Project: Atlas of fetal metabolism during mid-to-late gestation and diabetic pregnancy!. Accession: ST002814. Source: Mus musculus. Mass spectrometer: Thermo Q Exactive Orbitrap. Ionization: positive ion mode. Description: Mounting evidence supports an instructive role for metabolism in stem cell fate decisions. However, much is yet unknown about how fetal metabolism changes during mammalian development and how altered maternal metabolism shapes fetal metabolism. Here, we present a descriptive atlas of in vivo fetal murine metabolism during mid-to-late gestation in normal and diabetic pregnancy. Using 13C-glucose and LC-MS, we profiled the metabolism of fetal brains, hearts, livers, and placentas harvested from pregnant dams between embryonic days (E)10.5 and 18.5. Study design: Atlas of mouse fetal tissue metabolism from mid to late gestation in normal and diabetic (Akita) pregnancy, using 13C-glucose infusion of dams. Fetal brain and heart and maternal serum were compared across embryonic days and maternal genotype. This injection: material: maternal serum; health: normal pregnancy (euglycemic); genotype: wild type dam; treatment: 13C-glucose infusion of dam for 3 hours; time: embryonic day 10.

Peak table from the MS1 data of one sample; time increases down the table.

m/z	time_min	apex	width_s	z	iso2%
208.0981	4.29	3.0e4	16	-	-
212.1363	4.29	3.0e4	80	-	-
89.0730	4.29	2.8e4	13	-	-
259.0956	4.29	2.7e4	16	-	-
189.0865	4.29	1.8e4	38	-	-
115.1229	4.29	1.6e4	77	-	-
262.1639	4.34	1.7e5	38	1	-
268.1744	4.34	1.5e5	16	-	-
88.0538	4.34	9.7e4	16	-	-
212.0112	4.34	9.2e4	42	-	-
148.0963	4.34	8.8e4	22	-	-
210.1136	4.34	6.0e4	16	-	-
368.2072	4.34	5.6e4	16	-	-
147.0759	4.34	4.5e4	29	-	-
412.2332	4.34	4.2e4	16	-	-
344.1059	4.34	3.4e4	35	-	-
227.1018	4.34	3.1e4	25	-	-
129.1021	4.34	3.0e4	13	-	-
137.0375	4.34	2.5e4	19	-	-
157.0604	4.34	2.4e4	25	-	-
187.0709	4.34	2.4e4	19	-	-
329.0831	4.34	2.3e4	32	-	-
297.1798	4.34	2.2e4	13	-	-
202.0683	4.34	2.2e4	51	-	-
212.1114	4.39	2.2e5	13	-	-
118.0498	4.39	7.6e4	16	-	-
470.2388	4.39	5.4e4	13	-	-
240.1081	4.39	4.8e4	29	-	-
372.1473	4.39	4.4e4	13	-	-
88.0841	4.39	3.5e4	19	-	-
162.0214	4.39	2.9e4	16	-	-
227.1381	4.39	2.9e4	48	-	-
350.1432	4.39	2.8e4	25	-	-
215.1020	4.39	2.1e4	74	-	-
178.0857	4.39	1.9e4	22	-	-
343.1883	4.45	3.7e5	38	1	-
132.1191	4.45	3.3e5	26	-	-
132.0861	4.45	3.0e5	32	-	-
132.1410	4.45	2.7e5	35	-	-
221.0912	4.45	2.2e5	29	-	-
370.2323	4.45	1.9e5	41	1	-
197.1127	4.45	1.0e5	13	-	-
132.1083	4.45	1.0e5	38	-	-
258.0938	4.45	9.3e4	29	-	-
326.1796	4.45	8.4e4	16	-	-
210.0786	4.45	4.7e4	41	-	-
144.0956	4.45	4.2e4	22	-	-
258.1076	4.45	4.2e4	35	-	-
137.0263	4.45	4.1e4	19	-	-
144.1470	4.45	3.4e4	29	-	-
376.2315	4.45	2.9e4	23	-	-
263.1957	4.45	2.3e4	26	-	-
492.2326	4.45	2.2e4	13	-	-
267.1191	4.45	2.1e4	35	-	-
298.1845	4.45	2.0e4	13	-	-
203.0810	4.45	1.9e4	16	-	-
401.1942	4.45	1.6e4	29	-	-
184.0602	4.45	1.6e4	22	-	-
76.0761	4.50	3.1e5	16	-	-
268.1394	4.50	2.5e5	29	1	-
204.0981	4.50	1.0e5	32	-	-
233.0415	4.50	6.7e4	32	-	-
176.0653	4.50	4.9e4	22	-	-
192.0649	4.50	3.8e4	26	-	-
413.3721	4.50	3.4e4	45	-	-
175.0012	4.50	2.5e4	22	-	-
532.1277	4.50	2.1e4	29	-	-
231.1072	4.50	1.8e4	19	-	-
132.1173	4.55	3.5e5	22	1	-
132.0845	4.55	3.1e5	32	-	-
204.0946	4.55	2.8e5	13	-	-
250.0501	4.55	2.0e5	83	-	-
455.1866	4.55	1.6e5	16	1	-
85.0280	4.55	1.5e5	16	-	-
132.1220	4.55	9.2e4	25	-	-
342.3101	4.55	9.0e4	42	-	-
132.0949	4.55	8.8e4	35	-	-
159.0273	4.55	8.2e4	22	-	-
399.0177	4.55	7.3e4	32	-	-
261.1199	4.55	7.1e4	57	-	-
132.0819	4.55	6.9e4	23	-	-
514.3108	4.55	6.7e4	35	-	-
161.0916	4.55	6.5e4	32	-	-
341.1554	4.55	6.0e4	23	-	-
144.1197	4.55	5.8e4	22	-	-
439.1842	4.55	4.9e4	29	-	-
250.0789	4.55	4.7e4	29	-	-
144.0554	4.55	4.0e4	32	-	-
508.1304	4.55	3.9e4	19	-	-
232.1283	4.55	3.7e4	35	-	-
204.0756	4.55	3.6e4	16	-	-
166.1434	4.55	3.2e4	149	-	-
411.1458	4.55	2.8e4	19	-	-
243.0731	4.55	2.5e4	19	-	-
72.0813	4.55	2.4e4	13	-	-
398.0213	4.55	2.2e4	16	-	-
252.0476	4.55	1.9e4	54	-	-
216.0658	4.55	1.5e4	44	-	-
132.0609	4.61	2.8e5	29	-	-
204.1303	4.61	2.5e5	25	-	-
204.1031	4.61	2.3e5	26	-	-
132.0963	4.61	2.1e5	45	-	-
193.0943	4.61	1.9e5	67	1	-
204.1615	4.61	1.8e5	19	-	-
121.0864	4.61	1.5e5	16	-	-
168.0762	4.61	1.3e5	35	-	-
121.0361	4.61	1.3e5	22	-	-
231.0734	4.61	8.7e4	23	-	-
132.1126	4.61	8.5e4	19	-	-
209.0679	4.61	7.9e4	70	-	-
205.1156	4.61	4.9e4	29	-	-
121.0631	4.61	4.4e4	22	-	-
121.0901	4.61	4.3e4	16	-	-
102.0906	4.61	4.2e4	16	-	-
430.1532	4.61	3.9e4	23	-	-
420.1786	4.61	3.0e4	16	-	-
121.0655	4.61	2.7e4	16	-	-
206.0663	4.61	2.5e4	93	-	-
444.2688	4.61	1.6e4	32	-	-
86.0754	4.61	1.3e4	16	-	-
122.0690	4.66	2.0e5	29	1	-
321.0407	4.66	7.6e4	32	-	-
132.0934	4.66	6.5e4	41	-	-
197.0530	4.66	6.3e4	42	-	-
610.1050	4.66	3.6e4	29	-	-
100.1113	4.66	3.4e4	23	-	-
237.1954	4.66	3.1e4	247	-	-
106.0863	4.66	3.0e4	60	-	-
152.0702	4.66	2.2e4	38	-	-
231.1440	4.66	2.1e4	19	-	-
405.1980	4.66	2.1e4	29	-	-
102.0663	4.71	1.6e5	35	-	-
121.0373	4.71	1.4e5	32	1	-
121.0571	4.71	1.4e5	26	-	-
121.0764	4.71	9.7e4	29	-	-
186.1120	4.71	7.9e4	38	-	-
121.0682	4.71	6.4e4	22	-	-
205.1559	4.71	5.9e4	29	-	-
201.1955	4.71	4.6e4	19	-	-
207.1299	4.71	4.3e4	32	-	-
239.1020	4.71	4.0e4	22	-	-
83.0291	4.71	3.6e4	22	-	-
277.0939	4.71	1.8e4	29	-	-
118.0717	4.77	3.1e5	9	1	12
204.1095	4.77	2.6e5	29	-	-
118.1191	4.77	2.3e5	22	-	-
118.0810	4.77	2.1e5	13	-	-
202.1181	4.77	2.1e5	32	1	-
121.0853	4.77	9.0e4	16	-	-
145.0491	4.77	8.9e4	41	-	-
306.1647	4.77	6.8e4	38	-	-
204.1655	4.77	6.4e4	29	-	-
321.2009	4.77	4.7e4	16	-	-
176.1389	4.77	4.7e4	25	-	-
133.0880	4.77	2.4e4	32	-	-
312.1099	4.77	2.0e4	19	-	-
78.0666	4.77	1.6e4	19	-	-
118.0817	4.82	2.6e5	28	-	-
118.0775	4.82	1.6e5	16	-	-
133.1331	4.82	1.2e5	19	-	-
118.0944	4.82	9.0e4	38	-	-
733.2528	4.82	8.3e4	25	1	-
204.1473	4.82	7.1e4	35	-	-
87.1001	4.82	6.1e4	45	-	-
745.2736	4.82	5.7e4	32	1	-
445.1633	4.82	5.5e4	70	-	-
319.0534	4.82	4.8e4	19	-	-
83.1407	4.82	2.0e4	19	-	-
132.1429	4.87	2.4e5	29	-	-
118.0679	4.87	1.2e5	22	-	-
121.1081	4.87	1.0e5	22	-	-
118.0931	4.87	1.0e5	22	-	-
118.0961	4.87	8.1e4	13	-	-
320.1805	4.87	8.0e4	26	-	-
118.0760	4.87	6.9e4	29	-	-
132.1101	4.87	5.2e4	45	-	-
172.0397	4.87	4.5e4	19	-	-
107.9668	4.87	4.2e4	19	-	-
191.0808	4.87	4.1e4	25	-	-
102.0551	4.87	3.4e4	72	-	-
769.2499	4.87	3.1e4	35	-	-
122.0600	4.87	2.7e4	38	-	-
227.0421	4.87	2.5e4	19	-	-
276.0790	4.87	2.2e4	28	-	-
150.0085	4.93	1.5e5	22	-	-
211.0682	4.93	1.3e5	26	-	-
150.0370	4.93	1.0e5	25	-	-
164.0912	4.93	7.3e4	51	-	-
388.1888	4.93	5.1e4	28	-	-
235.1645	4.93	3.9e4	19	-	-
416.0268	4.93	3.2e4	16	-	-
361.1447	4.98	2.1e5	32	1	-
118.0737	4.98	1.9e5	16	1	-
119.0832	4.98	1.9e5	29	-	-
150.0775	4.98	1.4e5	25	-	-
150.0516	4.98	1.2e5	22	-	-
150.0515	4.98	1.1e5	16	-	-
150.0830	4.98	5.5e4	22	-	-
213.0749	4.98	3.8e4	13	-	-
827.2616	4.98	3.7e4	38	-	-
